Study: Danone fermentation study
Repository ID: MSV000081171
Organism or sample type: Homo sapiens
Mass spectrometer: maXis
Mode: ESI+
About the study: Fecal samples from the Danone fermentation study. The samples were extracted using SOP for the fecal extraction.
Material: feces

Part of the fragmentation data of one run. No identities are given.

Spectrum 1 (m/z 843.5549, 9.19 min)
87.0436, 19.9
101.0951, 3.7
117.0903, 5.3
200.1177, 3.5
203.1292, 3.8
287.1833, 4.0
820.5507, 5.3
821.0554, 5.8
841.0804, 39.2
841.2403, 4.5
841.5842, 39.3
841.6705, 4.3
841.9167, 7.2
843.5579, 100.0

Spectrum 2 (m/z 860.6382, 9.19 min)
117.0905, 99.3
175.1329, 78.4
186.1233, 58.8
215.1450, 61.8
244.1659, 71.7
273.1865, 62.1
302.2083, 58.7
447.2948, 63.5
505.3366, 69.6
563.3769, 60.7
679.4630, 62.6
737.5010, 60.8
858.5829, 77.0
859.0845, 100.0

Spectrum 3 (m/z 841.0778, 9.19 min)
87.0437, 70.1
99.0801, 13.6
117.0906, 17.5
203.1270, 14.7
233.1731, 9.1
258.1649, 8.7
820.5456, 25.6
821.0578, 27.1
821.5647, 12.3
837.0746, 14.1
837.5735, 9.8
838.5987, 20.0
839.1013, 15.5
841.0833, 100.0

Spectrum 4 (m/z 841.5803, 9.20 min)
87.0436, 53.7
117.0903, 7.7
175.1338, 10.5
203.1284, 9.3
261.1708, 6.1
792.5357, 5.7
820.5587, 21.4
821.0653, 16.9
821.5659, 7.7
838.6023, 12.7
839.1107, 11.0
839.2471, 7.1
839.5975, 17.6
841.5772, 100.0

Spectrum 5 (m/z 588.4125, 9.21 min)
117.0906, 49.1
175.1350, 74.0
186.1223, 66.3
244.1693, 51.5
247.8354, 100.0
248.1624, 52.7
267.1809, 95.9
273.1873, 55.6
371.2419, 62.1
447.2974, 72.8
467.8159, 48.0
505.3315, 79.9
554.8835, 52.1
563.3715, 58.6

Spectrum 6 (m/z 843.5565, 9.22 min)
81.0316, 4.1
87.0444, 13.1
200.1225, 3.7
229.1418, 3.7
258.1636, 4.2
820.5563, 6.9
821.0621, 4.6
840.5915, 2.9
840.9065, 2.9
841.0781, 30.7
841.5787, 39.0
841.6842, 3.2
841.9073, 5.3
843.5569, 100.0

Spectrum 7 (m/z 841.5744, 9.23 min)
81.0301, 11.0
87.0446, 44.9
117.0899, 12.8
200.1190, 9.1
258.1626, 9.9
337.1017, 14.5
820.5557, 17.5
821.0558, 13.1
837.5648, 10.8
838.5968, 14.2
839.0983, 15.8
839.5756, 12.6
839.6043, 13.2
841.5770, 100.0

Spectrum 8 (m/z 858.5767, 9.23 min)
99.0791, 36.8
117.0902, 45.7
157.1211, 27.5
175.1334, 38.4
215.1447, 30.5
244.1635, 24.5
273.1841, 31.9
389.2521, 24.8
505.3333, 37.1
563.3724, 28.9
679.4578, 36.2
737.5011, 30.2
855.6484, 24.3
858.5799, 100.0

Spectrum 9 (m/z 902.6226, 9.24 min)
115.0742, 8.4
117.0939, 7.1
175.1324, 7.8
215.1663, 6.7
447.3029, 7.8
587.5637, 10.2
874.0948, 13.7
898.6494, 10.4
899.6022, 13.0
899.6895, 19.5
900.1422, 13.9
900.5893, 9.0
900.6520, 30.9
902.6221, 100.0

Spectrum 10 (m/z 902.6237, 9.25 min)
87.0437, 5.6
117.0919, 8.4
175.1332, 6.3
233.1738, 4.0
313.1978, 3.8
447.2979, 4.8
505.3295, 4.9
621.4310, 4.6
679.4569, 4.4
898.6644, 7.0
899.6753, 15.9
900.1549, 22.4
900.6400, 22.5
902.6227, 100.0

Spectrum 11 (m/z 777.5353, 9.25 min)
81.0285, 9.3
117.0891, 19.4
126.0481, 7.2
157.1203, 14.2
175.1324, 10.2
186.1239, 9.6
215.1467, 10.2
261.1744, 7.0
371.2424, 7.0
773.5716, 8.1
774.5848, 14.2
775.0496, 20.8
775.5587, 58.6
777.5375, 100.0

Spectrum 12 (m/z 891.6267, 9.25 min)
117.0900, 89.1
157.1239, 35.4
175.1310, 48.0
186.1221, 33.1
215.1468, 27.6
233.1717, 62.1
273.1869, 65.2
302.2081, 37.1
389.2499, 31.3
447.2974, 35.1
505.3336, 31.3
888.5959, 33.3
889.6638, 100.0
891.6273, 27.3

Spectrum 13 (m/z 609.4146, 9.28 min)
81.0303, 5.3
101.0968, 4.9
117.0908, 15.1
186.1245, 5.2
233.1751, 7.7
247.8346, 6.1
331.2234, 4.9
351.2315, 4.4
438.2863, 6.3
505.3359, 5.6
545.8671, 4.2
563.3676, 5.2
607.5317, 7.2
609.4156, 100.0

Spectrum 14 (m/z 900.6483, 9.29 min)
117.0895, 23.9
389.2518, 16.0
447.2947, 16.5
505.3380, 19.1
563.3770, 25.7
621.4187, 33.5
679.4652, 23.8
737.4927, 18.9
795.5515, 17.3
853.5914, 19.2
897.6733, 19.9
898.6772, 16.7
899.1366, 18.9
900.6528, 100.0

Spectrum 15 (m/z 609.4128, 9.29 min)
87.0450, 5.9
117.0888, 4.9
175.1311, 5.3
186.1252, 10.8
233.1752, 5.0
267.1714, 6.4
273.1868, 5.9
344.9039, 5.0
380.2447, 4.7
389.2526, 5.3
496.3368, 3.6
505.3343, 5.9
563.3714, 9.9
609.4139, 100.0

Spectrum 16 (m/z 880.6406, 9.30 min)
99.0803, 27.2
108.0860, 18.0
115.0737, 23.4
117.0903, 100.0
137.1084, 29.4
157.1213, 26.5
175.1313, 73.5
204.1544, 32.8
233.1740, 60.3
262.1979, 29.1
291.2166, 31.1
349.2507, 24.0
877.6746, 20.6
878.1127, 21.9

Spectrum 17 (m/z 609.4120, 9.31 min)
99.0791, 2.8
117.0916, 8.4
175.1293, 3.2
186.1245, 10.2
244.1579, 3.2
247.8357, 3.1
248.1650, 4.1
305.8740, 2.8
320.6826, 2.9
409.7686, 2.8
447.2970, 6.7
505.3271, 4.6
563.3782, 2.8
609.4141, 100.0

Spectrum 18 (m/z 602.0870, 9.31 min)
81.0320, 94.7
117.0894, 85.0
175.1338, 38.9
186.1212, 54.9
233.1762, 40.7
247.8290, 100.0
248.1633, 31.9
267.1817, 34.8
331.2120, 41.0
380.2475, 45.4
467.3171, 35.7
496.3312, 34.8
505.3283, 41.0
599.4360, 34.8

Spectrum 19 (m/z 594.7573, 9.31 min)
81.0332, 46.8
87.0454, 65.1
99.0803, 41.7
108.0852, 90.2
115.0762, 51.5
117.0904, 100.0
137.1073, 70.5
175.1318, 97.3
186.1252, 59.3
204.1555, 62.0
233.1717, 50.5
291.2172, 45.4
310.3114, 45.4
447.2867, 45.4

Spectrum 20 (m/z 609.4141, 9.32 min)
81.0308, 4.6
87.0451, 2.6
99.0816, 3.6
117.0927, 6.7
175.1322, 2.8
186.1268, 6.1
215.1449, 4.1
244.1660, 3.3
247.8317, 2.4
267.1749, 4.0
325.2202, 3.5
389.2523, 3.0
447.2931, 3.9
609.4139, 100.0

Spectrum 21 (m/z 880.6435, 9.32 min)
87.0449, 27.4
99.0802, 22.1
101.0956, 33.0
108.0847, 30.3
115.0750, 30.7
117.0906, 95.3
137.1057, 30.3
157.1219, 35.6
175.1333, 100.0
204.1531, 29.5
233.1744, 79.5
262.1950, 31.1
291.2154, 58.0
320.2385, 18.8

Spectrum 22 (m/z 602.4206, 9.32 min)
81.0311, 69.0
115.0749, 50.4
117.0921, 100.0
175.1355, 72.0
186.1268, 97.9
215.1421, 56.3
233.1739, 54.0
247.8310, 83.2
267.1795, 50.4
302.2051, 64.9
438.2917, 57.8
447.2943, 68.5
467.3102, 47.2
599.7348, 49.6

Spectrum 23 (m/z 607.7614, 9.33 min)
81.0321, 95.2
99.0789, 54.8
117.0895, 91.2
157.1040, 54.4
157.1191, 53.5
175.1331, 92.1
186.1214, 76.3
215.1417, 86.9
244.1689, 64.5
247.8295, 100.0
389.2533, 56.6
409.2679, 55.3
447.2887, 77.6
505.3325, 59.7

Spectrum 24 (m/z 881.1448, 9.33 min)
87.0435, 28.1
99.0801, 39.5
101.0970, 24.9
108.0868, 23.6
115.0748, 41.6
117.0909, 100.0
137.1049, 18.3
157.1207, 23.4
175.1327, 96.5
204.1539, 31.8
233.1743, 83.0
262.1955, 42.6
291.2151, 49.6
320.2381, 19.0

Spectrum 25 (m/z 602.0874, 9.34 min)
81.0301, 83.6
99.0799, 43.8
117.0904, 100.0
175.1346, 59.7
186.1219, 44.0
247.8311, 66.4
248.1654, 44.9
273.1885, 36.1
389.2497, 34.5
409.2644, 54.2
438.7904, 34.3
447.2906, 58.8
505.3335, 42.1
525.3483, 33.1

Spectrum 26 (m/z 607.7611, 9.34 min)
81.0318, 51.7
117.0913, 100.0
175.1297, 41.1
186.1231, 45.6
244.1650, 40.6
247.8310, 58.9
267.1783, 52.2
273.1865, 47.8
331.2155, 48.0
389.2527, 44.0
438.2876, 51.7
447.2935, 78.3
505.3409, 62.8
563.3770, 45.1

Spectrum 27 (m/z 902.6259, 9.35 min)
389.2516, 1.7
447.2916, 1.8
505.3369, 2.8
563.3760, 2.5
621.4174, 2.2
679.4600, 2.3
737.5024, 2.5
795.5467, 2.1
853.5917, 1.6
899.1388, 1.8
899.6453, 1.9
900.1469, 15.1
900.6492, 19.1
902.6260, 100.0

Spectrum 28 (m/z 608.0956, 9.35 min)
117.0906, 100.0
175.1342, 61.5
186.1246, 72.8
233.1737, 48.5
247.8280, 51.0
267.1761, 45.6
273.1865, 51.3
286.8601, 45.4
409.2668, 45.4
438.2901, 48.1
447.2901, 44.0
467.3097, 44.4
505.3374, 49.7
563.3756, 61.9

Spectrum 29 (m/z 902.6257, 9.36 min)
117.0905, 2.2
389.2537, 1.8
447.2943, 2.2
505.3364, 2.5
563.3781, 2.3
621.4200, 2.3
679.4628, 2.7
737.5034, 2.3
795.5452, 1.7
899.1454, 1.3
899.6430, 1.9
900.1473, 15.9
900.6495, 18.0
902.6254, 100.0

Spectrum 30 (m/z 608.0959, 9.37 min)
81.0307, 73.5
117.0911, 66.8
157.1042, 62.6
157.1229, 63.6
186.1240, 100.0
215.1476, 58.4
244.1630, 63.3
247.8300, 69.6
267.1796, 72.9
273.1895, 64.6
380.2497, 59.8
447.2888, 59.1
505.3349, 82.1
563.3724, 79.9
